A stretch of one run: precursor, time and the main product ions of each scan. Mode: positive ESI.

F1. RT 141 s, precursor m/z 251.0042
92.0609 560
132.9092 378
159.9923 317
178.0789 427
185.9937 390
210.9960 256
212.9430 439
223.0052 597
235.1027 427
241.8604 427
249.1114 999

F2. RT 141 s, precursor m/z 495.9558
133.0492 455
153.0564 477
185.0817 999
190.8862 455
227.0963 855
281.0982 777
295.1015 533
306.9612 488
311.0682 533
347.1346 522
422.5091 644
427.0248 488
448.1963 511
460.2412 533

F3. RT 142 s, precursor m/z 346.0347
107.0533 811
124.0879 956
139.0912 724
144.0611 709
199.1758 767
213.1782 739
215.1048 666
247.1471 825
250.9692 652
291.3257 739
293.1424 652
313.6637 970
327.1992 999
346.0341 709

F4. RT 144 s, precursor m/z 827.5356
334.9410 285
377.0667 285
441.7690 357
579.1320 341
586.7910 380
631.5237 285
653.4452 325
659.5129 293
673.5542 333
684.1575 309
698.2155 301
783.5536 293
798.6044 396
825.9672 999

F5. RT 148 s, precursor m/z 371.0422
89.0687 932
116.0728 813
127.0716 999
132.9550 779
137.0195 678
177.0552 661
213.0387 661
214.0478 661
228.0888 678
267.1228 847
355.0693 762
357.0257 745
369.1559 711
369.2439 796

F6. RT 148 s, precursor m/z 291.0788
113.9940 438
137.0964 352
140.1083 999
141.1121 352
142.1234 409
160.1352 970
169.0477 361
176.0926 371
223.2756 561
235.1025 504
241.1459 390
250.9691 409
274.2259 790
289.1288 428

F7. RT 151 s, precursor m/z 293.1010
118.9657 212
140.1068 486
147.8838 246
153.0538 223
160.1355 999
161.0612 441
161.1446 318
207.9801 324
217.0393 324
256.7683 273
273.2130 458
274.1218 346
291.0879 290
291.1151 268

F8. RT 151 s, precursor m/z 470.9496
183.0712 556
189.0565 628
199.0634 671
229.0665 742
234.0847 628
283.1202 770
287.1391 714
355.2305 585
357.6764 714
366.9987 657
413.2580 770
422.0998 614
469.1614 999
469.2690 614

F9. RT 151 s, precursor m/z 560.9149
202.1243 630
211.1057 645
241.0871 645
308.0952 538
341.9592 768
348.1398 738
384.0584 938
392.9032 645
439.9388 676
460.6508 722
472.2811 599
534.1934 538
536.4910 799
550.7352 999

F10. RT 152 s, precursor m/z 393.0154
94.0611 814
134.0655 740
149.0204 999
179.0040 740
193.0835 796
219.0435 944
241.1272 925
256.0894 740
270.1822 703
296.9912 907
344.1891 925
374.1970 758
391.1418 833
391.3464 777

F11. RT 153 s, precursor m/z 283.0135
117.0718 383
128.0583 375
148.9918 375
151.0098 450
207.0971 400
223.1030 375
224.9945 375
239.0889 383
251.0827 400
255.0682 433
259.0821 425
265.1378 833
267.1194 392
281.1343 999

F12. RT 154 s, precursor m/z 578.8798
139.0347 857
146.0623 910
167.0817 910
205.0459 803
207.0856 999
249.1626 803
265.1423 785
283.1502 732
285.9936 696
431.1134 732
454.0540 838
501.1399 785
523.1067 838
535.1227 875

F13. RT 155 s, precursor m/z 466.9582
127.0312 585
155.9528 800
183.0658 642
227.0800 557
245.0522 856
276.2606 585
283.1503 657
314.1536 585
323.1373 657
328.1112 728
412.1341 685
436.9219 600
451.1034 628
465.1593 999

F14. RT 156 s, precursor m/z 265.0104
135.0327 524
158.9994 655
175.0299 705
182.1219 885
184.0526 901
187.0724 557
193.0853 999
208.1006 524
227.1249 786
227.2389 622
227.7431 770
239.1628 819
247.2470 819
251.0730 590

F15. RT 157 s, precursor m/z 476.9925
122.0348 902
139.0887 741
141.0648 822
160.1709 999
173.0975 790
295.1059 886
331.2109 773
354.2034 870
382.0291 758
387.2551 758
393.0569 806
402.3713 951
409.0613 967
475.3479 822

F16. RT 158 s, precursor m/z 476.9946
144.0682 666
159.1074 932
184.0500 783
191.0400 749
234.0844 816
242.0707 666
259.0790 783
295.0979 716
296.1072 683
309.0320 683
352.0831 699
383.8283 999
416.2774 666
449.1992 766

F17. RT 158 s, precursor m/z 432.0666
133.0861 882
134.1209 683
163.0778 683
177.0048 949
177.1054 999
247.1126 699
258.1765 865
385.0770 732
386.0812 749
389.1372 782
408.9930 816
416.2693 865
417.2645 699
430.2711 799

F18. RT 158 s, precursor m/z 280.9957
95.0480 749
125.1364 849
170.0608 616
171.1291 999
177.9539 866
209.0290 616
216.1170 766
221.0332 666
221.1160 699
233.0747 699
247.2346 716
261.1781 649
263.1242 633
279.1271 833

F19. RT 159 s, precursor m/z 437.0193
161.0562 999
177.0710 741
188.0045 895
197.1252 913
211.1259 758
226.9301 878
271.0498 826
278.1596 810
297.2040 930
304.0947 826
312.0796 964
330.1797 844
379.0865 861
413.2338 792

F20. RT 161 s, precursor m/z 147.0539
91.0896 157
96.0849 351
100.9914 204
103.9525 139
104.0154 416
110.9759 379
115.0332 574
119.9793 278
120.1123 453
129.1212 416
130.1112 370
132.0730 398
138.1235 999

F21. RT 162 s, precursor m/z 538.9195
118.0731 780
133.0674 734
165.0737 750
267.1585 765
268.0147 921
281.1480 999
301.0589 859
310.1034 921
340.1804 828
376.1436 796
395.4713 718
425.1923 780
442.1789 734
496.0743 765

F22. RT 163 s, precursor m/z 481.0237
133.0261 450
137.0629 999
210.0661 430
227.0710 519
241.0902 480
254.1030 420
270.8500 540
285.1026 440
297.1320 460
315.0714 470
322.1472 470
327.1200 440
330.9684 430
387.2395 530

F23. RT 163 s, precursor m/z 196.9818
95.0868 888
129.9932 924
133.0858 832
133.1041 721
141.0861 999
151.0417 610
151.1224 888
152.9676 592
155.9926 647
187.9827 721
195.0964 666
195.1214 555

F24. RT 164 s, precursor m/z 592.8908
137.0657 812
166.9506 780
192.9288 609
225.1558 624
250.9722 749
268.0733 687
324.9500 609
334.8463 671
345.1054 577
451.1034 749
480.1719 749
515.4882 968
526.4941 624
547.5594 999

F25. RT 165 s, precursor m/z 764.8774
206.0903 757
297.0497 636
335.2762 802
349.0911 666
441.1502 636
443.1211 833
447.1476 651
475.2787 787
483.0588 999
535.1138 621
643.0180 863
662.5828 757
669.1147 908
682.2122 802

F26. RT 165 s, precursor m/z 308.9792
111.1164 777
118.0666 729
180.9664 713
189.0210 777
207.0857 523
217.1304 571
218.1139 713
223.9749 729
251.1331 507
293.1321 999
307.1075 793
307.1496 587

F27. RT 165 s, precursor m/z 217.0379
114.9756 999
156.9959 909
174.0677 509
176.0266 709
183.0201 491
191.1088 182
192.9979 854
196.9381 436
200.9688 727
202.0903 654
215.0972 745
215.1264 672

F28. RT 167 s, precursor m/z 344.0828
105.0715 223
179.0680 228
181.0466 590
183.1440 214
185.1684 390
187.1460 242
211.0744 725
213.1598 999
222.8357 251
253.1365 228
275.0980 209
297.0874 237
309.1090 283
318.1095 218

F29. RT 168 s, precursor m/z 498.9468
207.0256 813
246.0189 847
289.0408 745
295.0807 711
301.9262 779
315.0768 779
343.4143 745
348.1064 728
371.1238 711
404.1738 847
434.1104 779
451.1541 796
461.3387 847
497.1919 999

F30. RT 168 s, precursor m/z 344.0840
97.0269 423
122.0282 453
175.0747 377
181.0279 415
181.0486 730
183.1009 469
185.1639 999
199.0522 361
211.0797 338
213.1549 384
215.0826 353
309.1195 330
323.0372 400
342.2684 338

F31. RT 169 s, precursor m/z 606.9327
151.0441 226
175.0352 226
219.0259 236
255.0238 236
257.0395 241
261.1331 226
348.1953 326
370.1162 246
430.1514 236
520.1572 261
551.2538 236
584.4794 241
590.9731 236
605.2186 999

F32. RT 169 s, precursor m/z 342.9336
181.0570 805
215.0768 745
215.1614 611
243.0129 656
245.1924 820
248.1209 656
251.0826 761
282.0130 656
307.0830 745
311.0960 909
331.7727 671
341.0435 999
341.1391 701
341.1933 909

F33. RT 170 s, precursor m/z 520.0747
121.1110 256
133.0857 256
152.9799 250
169.0631 312
174.0728 250
219.0998 425
267.9005 293
281.1346 293
418.1715 293
459.3104 269
468.2377 269
498.4882 381
503.2997 999
504.3077 450

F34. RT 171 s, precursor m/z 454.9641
140.0479 398
176.0898 406
177.0524 422
209.0817 366
209.1674 609
227.0853 374
228.1566 390
239.0873 357
321.1905 406
322.2592 398
331.1208 357
435.3300 398
453.1512 382
453.3407 999

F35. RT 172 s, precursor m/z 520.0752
97.1058 688
179.0812 594
219.1082 580
231.0767 648
284.1322 594
345.0387 580
439.6798 756
461.0350 567
481.0093 580
492.5786 945
498.5059 648
503.3033 999
504.3178 972
505.2914 567

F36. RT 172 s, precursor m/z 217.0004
103.0516 657
128.0650 528
131.0048 514
131.0892 585
131.1734 657
137.1359 614
154.8686 514
155.0668 186
169.0268 742
171.1055 714
173.0870 699
174.9903 999
176.0106 414

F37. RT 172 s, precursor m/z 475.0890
138.0089 816
176.0555 816
183.0711 918
209.0807 958
228.8466 734
240.0376 958
284.0818 897
403.2419 856
407.1998 999
425.2249 796
435.3632 836
457.3080 979
472.4106 836
473.1548 796

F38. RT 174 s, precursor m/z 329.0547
153.0661 870
154.0648 907
182.0683 925
193.1555 814
233.2357 907
237.0876 814
242.0800 888
269.1039 999
280.0612 870
281.0979 888
285.2787 962
287.1267 962
298.1241 814
309.1439 814

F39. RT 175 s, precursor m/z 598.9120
169.1355 721
205.0502 506
250.1342 607
270.0775 531
297.0221 531
323.1407 999
363.1430 746
405.1984 519
447.0589 594
487.0995 607
536.0898 519
538.0729 594
581.9751 746
587.3355 620

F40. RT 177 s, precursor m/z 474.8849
149.0597 319
216.1047 299
225.0869 279
231.9547 265
269.1787 306
279.1060 265
327.2063 285
390.7440 292
401.1180 285
415.0800 421
438.7661 313
442.2203 279
472.1076 306
473.1971 999

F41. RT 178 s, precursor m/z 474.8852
123.0502 875
279.1327 839
291.9949 767
295.1454 696
297.2175 696
324.1323 714
340.0479 964
359.0172 750
365.1745 999
367.1661 803
405.2223 750
415.4573 803
434.9977 732
472.3239 839

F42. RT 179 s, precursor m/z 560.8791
164.9279 679
173.0817 905
178.0706 999
190.0043 830
214.1175 641
300.0892 603
323.1478 754
343.1265 641
368.6931 698
442.2623 754
443.1584 754
536.4999 735
539.1998 716
559.1812 867

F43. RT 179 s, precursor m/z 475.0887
107.0511 753
122.0347 770
133.0696 770
151.0782 884
189.0454 770
221.0892 983
223.0822 737
302.0263 802
335.9248 917
367.1166 819
371.1120 868
383.9645 999
413.2578 737
473.2024 852

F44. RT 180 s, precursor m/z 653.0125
181.0582 999
204.9518 767
247.0029 821
277.0685 731
304.9904 910
359.2888 749
407.1996 714
413.2577 767
420.3554 963
439.0039 785
443.0829 714
519.6212 910
633.3398 714
641.3632 874

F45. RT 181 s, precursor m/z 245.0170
111.0827 881
114.9626 842
125.1006 548
153.0906 646
158.9843 783
162.1134 607
182.1272 705
183.1330 881
184.0903 822
186.9254 783
193.1249 450
207.1514 999
218.9874 607
227.1278 881

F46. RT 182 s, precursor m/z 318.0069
187.0751 551
188.1000 586
203.0958 528
221.1100 551
237.0593 471
250.9689 574
259.0917 816
263.1112 712
264.0773 677
275.0648 999
275.0912 551
302.2062 471
307.1666 528
315.6579 540

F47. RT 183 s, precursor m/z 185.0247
97.9784 371
113.9663 307
119.0113 307
123.9881 428
125.0028 257
125.0963 214
141.9614 999
145.1067 321
151.0783 414
165.0942 321
165.1274 285
167.0123 335
175.0405 414
176.0503 371

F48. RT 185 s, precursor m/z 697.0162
131.0708 641
132.1095 894
220.1198 686
249.1469 686
267.1585 999
295.2515 671
355.0336 671
437.2379 611
447.0925 969
530.1715 611
585.1763 671
618.0729 984
633.9812 820
678.0545 790

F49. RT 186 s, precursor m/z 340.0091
181.0438 790
206.0215 967
211.1488 693
247.9984 951
249.0242 742
262.9852 742
276.2310 951
319.1044 951
321.0833 757
323.1870 693
325.2115 886
329.1852 999
330.1868 919
338.1935 742

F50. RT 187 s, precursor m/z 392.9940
132.0980 832
149.0263 999
191.0150 796
208.1407 851
242.1448 758
264.1547 796
267.1615 796
308.8673 832
325.0034 796
328.1177 796
354.3755 796
376.9426 684
391.1336 740
391.2556 851

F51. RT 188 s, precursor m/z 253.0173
115.0416 685
127.8488 400
192.0396 599
207.1055 500
233.0714 442
235.1388 999
242.0584 642
251.1217 571

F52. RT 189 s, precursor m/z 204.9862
100.9912 397
117.0710 489
127.0535 448
135.1112 367
145.0633 357
158.0496 469
158.9590 316
173.0619 999
175.0402 316
175.0718 132
175.9814 214
176.0500 571
190.0618 112
193.9221 387

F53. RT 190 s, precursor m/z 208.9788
113.9810 420
117.0329 420
119.0523 545
128.9514 375
134.0377 386
138.0368 590
151.0463 726
163.0217 511
167.0866 658
177.0522 999
178.0359 579
191.0727 397
193.1524 397
194.0551 443

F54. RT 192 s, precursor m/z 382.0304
137.0612 434
197.1109 999
211.0360 434
219.1228 434
253.0474 452
290.0969 565
318.6700 443
325.0607 471
339.0980 452
353.2262 443
373.2145 471
373.7068 519
374.2312 452
380.1717 650

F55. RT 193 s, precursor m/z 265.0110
78.0229 563
117.0769 862
123.1209 505
167.0661 517
167.1099 551
173.0607 528
176.9861 586
189.0891 620
190.9518 459
205.9473 494
218.0754 413
225.1167 494
230.1579 471
263.1233 999

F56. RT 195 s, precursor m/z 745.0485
93.0889 701
176.9914 671
221.0359 745
232.0668 730
281.0844 671
301.9916 730
325.1147 715
353.9597 850
382.1844 656
402.3750 850
450.9423 790
491.2189 834
622.6625 999
742.4608 775

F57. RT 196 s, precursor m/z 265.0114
99.0473 566
132.0615 511
134.0309 466
144.0012 455
144.9916 910
149.0889 655
198.8387 455
205.0203 488
206.0331 566
209.1152 999
235.2275 566
249.1490 810
263.1241 566
263.1758 488

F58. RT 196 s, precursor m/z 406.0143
118.0817 489
177.1133 999
263.1628 489
296.1345 642
298.1547 500
361.1018 612
366.0841 591
379.0980 530
389.1841 520
395.2246 846
395.7334 642
403.2123 887
403.9895 581
404.2085 816

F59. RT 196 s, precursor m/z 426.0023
128.1078 769
210.0833 769
252.1304 769
281.0912 819
363.9474 999
365.2013 819
378.7377 966
380.1060 851
393.2068 835
395.2212 737
415.2141 819
415.7254 769
423.2001 753
423.2328 835

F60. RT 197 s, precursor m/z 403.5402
146.9729 348
185.1152 333
203.0760 392
210.1151 592
221.1427 355
253.0882 333
254.1339 385
359.1759 400
360.7202 451
375.2180 348
384.2395 488
395.2219 999
395.2617 392
395.7256 784

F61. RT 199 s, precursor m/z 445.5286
167.1125 648
189.1084 859
269.0090 736
271.0627 754
283.1501 964
287.0917 859
293.2443 683
317.1374 719
318.1731 683
332.2365 771
389.1565 754
406.2525 736
417.7441 999
437.2544 981

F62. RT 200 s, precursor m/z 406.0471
133.0883 999
155.0999 899
156.0993 504
199.1267 788
221.1409 678
243.1491 486
244.1556 468
305.1990 458
310.2048 541
345.1236 440
345.2086 468
362.1045 504
365.2430 431
379.1288 495

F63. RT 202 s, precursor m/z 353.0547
105.9380 737
111.1142 587
135.0049 524
136.0497 637
140.0502 500
141.0931 637
223.0881 587
236.9244 662
293.0535 512
294.1344 524
295.9597 524
319.1820 624
329.1640 674
351.1786 999

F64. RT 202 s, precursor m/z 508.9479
123.0503 312
140.0667 331
142.0259 274
151.0367 286
181.0503 999
199.0604 751
263.1466 299
283.0764 337
319.1500 325
323.2372 318
335.1411 363
344.0966 286
415.0478 286
448.1155 293

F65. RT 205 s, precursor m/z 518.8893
184.0553 839
205.0488 879
297.1593 979
355.2828 899
366.0346 859
371.9022 999
377.0703 899
380.9795 859
395.2061 899
421.0331 899
427.0283 859
478.1721 999
480.4857 899
507.5037 859

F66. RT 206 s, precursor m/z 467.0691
133.0851 321
177.1079 180
210.1299 160
232.1276 200
243.1492 200
254.1576 200
262.1469 203
450.2756 180
458.7883 246
459.2834 167
461.2637 999
461.7609 491
462.2621 164
465.2493 354

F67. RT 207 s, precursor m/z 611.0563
88.9109 999
121.9182 632
168.0734 782
175.0429 732
180.0971 716
245.1547 799
287.1186 649
327.0660 649
382.1454 699
549.8710 682
588.6187 865
598.2172 865
602.6547 915
608.8408 749

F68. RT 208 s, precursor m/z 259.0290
109.0368 479
111.0806 520
140.1138 416
155.0593 583
158.1197 385
201.2253 364
212.9222 572
220.0547 458
224.0878 479
226.9958 406
242.1417 364
243.1540 364
257.1519 510
257.2463 999

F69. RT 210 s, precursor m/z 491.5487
132.1187 576
133.0878 958
177.1118 710
221.1359 999
265.1653 618
269.0419 587
307.1340 525
415.2630 556
439.2619 535
465.0820 546
481.2973 525
483.2681 968
483.7771 823
484.8054 525

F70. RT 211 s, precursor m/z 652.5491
109.0681 768
111.0451 707
113.0610 999
156.0771 876
266.1703 753
279.1263 845
352.2213 784
439.3463 815
607.6193 722
639.2135 768
643.8306 907
649.2297 938
650.1173 753
650.9012 753

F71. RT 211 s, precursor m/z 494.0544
111.0765 495
119.0286 513
177.1136 825
194.7907 467
199.1329 440
212.8934 477
221.1337 999
243.1506 908
265.1678 990
289.9109 504
296.2031 513
362.2222 422
475.2005 422
492.2864 413

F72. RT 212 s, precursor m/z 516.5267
133.0877 145
175.1195 180
299.1628 167
320.1786 145
337.0201 167
375.1909 173
427.0080 206
452.2453 161
505.2848 154
505.7924 334
506.2848 173
513.7988 543
514.3051 999
514.8154 289

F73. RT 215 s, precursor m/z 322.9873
98.9796 520
116.8394 575
160.1356 479
168.9104 766
170.9962 465
188.1300 506
201.0110 698
207.1343 575
250.2664 602
277.0984 548
283.7533 424
285.1831 643
285.2761 780
321.1582 999

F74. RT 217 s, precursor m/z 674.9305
96.9176 408
137.0674 823
151.0406 999
181.0197 376
239.1473 416
283.0798 408
285.0990 392
289.0913 431
295.0880 384
295.1250 384
313.0931 991
359.9001 392
453.1214 431
475.2435 392

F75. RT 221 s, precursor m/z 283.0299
90.0896 214
107.0524 999
107.0713 317
117.0698 170
133.0697 214
134.0656 178
189.1294 412
190.1319 278
192.0812 174
205.0888 186
209.1231 178
219.0966 182
259.9863 218
281.1714 186

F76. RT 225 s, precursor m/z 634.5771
135.0004 961
152.0829 884
203.0647 884
261.0334 884
275.0650 961
355.1143 884
401.1509 845
428.7781 942
433.7083 826
452.7708 961
559.3620 999
563.9462 922
593.3654 845
631.2288 826

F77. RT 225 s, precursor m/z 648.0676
200.1205 463
221.1397 503
239.0767 439
243.1525 382
265.1716 390
266.1642 398
338.1573 447
390.0171 495
537.1320 414
594.3450 422
605.0419 536
638.9621 455
645.2858 414
645.8810 999

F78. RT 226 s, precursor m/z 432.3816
102.0682 364
142.0996 339
166.1032 427
177.1138 999
181.0574 465
199.1310 609
221.1406 496
243.1515 327
251.1394 327
351.2211 333
379.0827 339
401.1548 452
419.1693 333
425.3237 390

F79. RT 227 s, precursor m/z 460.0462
155.1041 285
177.1125 709
199.1290 404
219.1232 305
221.1407 999
232.1369 487
235.7988 512
243.1529 280
280.1746 344
287.1776 423
307.1354 290
351.2063 285
437.2300 325
445.9155 285

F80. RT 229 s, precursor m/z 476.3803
117.0977 200
131.0732 257
133.0883 836
155.1004 519
177.1131 999
188.1075 231
210.1193 357
221.1389 808
243.1503 634
265.1651 422
276.1579 437
309.1899 225
320.1926 243
333.0991 203

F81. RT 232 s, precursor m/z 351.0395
114.0917 245
121.1373 203
173.0085 299
193.0448 239
198.0650 251
273.1211 335
300.1927 263
309.1579 281
313.2794 281
326.0450 209
333.1986 215
335.2323 257
336.1475 263
349.1916 999

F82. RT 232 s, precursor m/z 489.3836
133.0862 944
155.0995 340
177.1157 604
199.1213 543
219.1201 318
221.1408 999
232.1311 351
243.1458 351
254.1378 340
265.1667 796
265.8297 406
271.1677 340
287.1808 368
483.9337 379

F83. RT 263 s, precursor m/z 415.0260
149.0599 705
171.1031 842
173.0609 999
186.9501 744
210.0427 842
227.1280 783
239.0952 901
314.1749 744
357.3077 862
362.1844 842
396.2435 744
397.2107 960
397.2543 862
398.1274 803

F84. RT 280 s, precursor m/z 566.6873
124.0822 999
133.0862 896
177.1084 878
221.1421 896
299.1796 644
335.9648 616
459.6513 607
532.1479 691
547.2957 625
549.9875 681
554.6575 691
563.5296 625
563.6572 710
564.3672 625

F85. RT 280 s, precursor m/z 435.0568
195.1100 614
211.1516 506
219.8539 445
227.9140 433
283.0996 590
386.2018 662
387.6815 722
396.0804 482
396.2587 614
396.7540 530
411.1927 482
415.2502 506
423.8631 494
433.2568 999

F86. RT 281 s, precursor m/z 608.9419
133.0887 756
166.0910 594
177.1142 999
199.1248 504
210.1253 513
221.1374 855
292.9067 558
300.7546 513
336.7055 639
468.9174 729
525.1152 648
579.3130 594
588.3046 522
603.4510 648

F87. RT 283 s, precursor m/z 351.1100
116.0770 610
117.8914 506
118.1227 623
127.1702 532
160.1356 688
167.0745 623
221.1869 506
226.1033 558
242.9817 623
291.1556 739
293.0603 636
317.2367 493
332.1168 714
349.1940 999

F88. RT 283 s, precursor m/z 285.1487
129.9705 220
145.9445 214
153.8401 245
156.0820 232
177.0736 283
183.1735 226
191.0345 232
199.8784 220
226.9930 239
240.2331 999
241.2406 207
245.1176 333
269.1659 232
283.1501 289

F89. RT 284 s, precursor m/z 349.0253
107.0532 576
181.1296 203
188.9662 999
218.1723 626
234.1118 931
273.1507 406
275.8907 474
307.2713 694
329.2184 711
333.2858 491
346.1857 610
347.1490 271
347.1773 999
347.2158 474

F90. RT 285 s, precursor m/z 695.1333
124.0812 887
146.0984 816
280.8445 816
459.1997 802
524.9747 873
638.3937 802
647.2135 929
682.0509 901
683.0128 830
686.9034 929
689.5712 887
691.2863 802
692.3937 999
692.6683 802

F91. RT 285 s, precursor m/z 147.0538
102.0940 336
103.9590 344
105.9545 362
111.1059 999
120.1110 577
128.9742 629
129.1173 620
130.0103 310
132.0730 723
133.9619 387
138.1188 232
145.1331 207

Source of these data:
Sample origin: Homo sapiens
Mass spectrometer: maXis
Preparation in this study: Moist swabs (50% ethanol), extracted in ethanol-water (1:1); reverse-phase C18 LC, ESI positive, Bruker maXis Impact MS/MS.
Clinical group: healthy
Method: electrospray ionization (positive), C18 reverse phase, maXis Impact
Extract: ethanol-water (1:1)
Material: skin swab
Project: 3D molecular analysis of skin surface -man -Woman. MS/MS Data
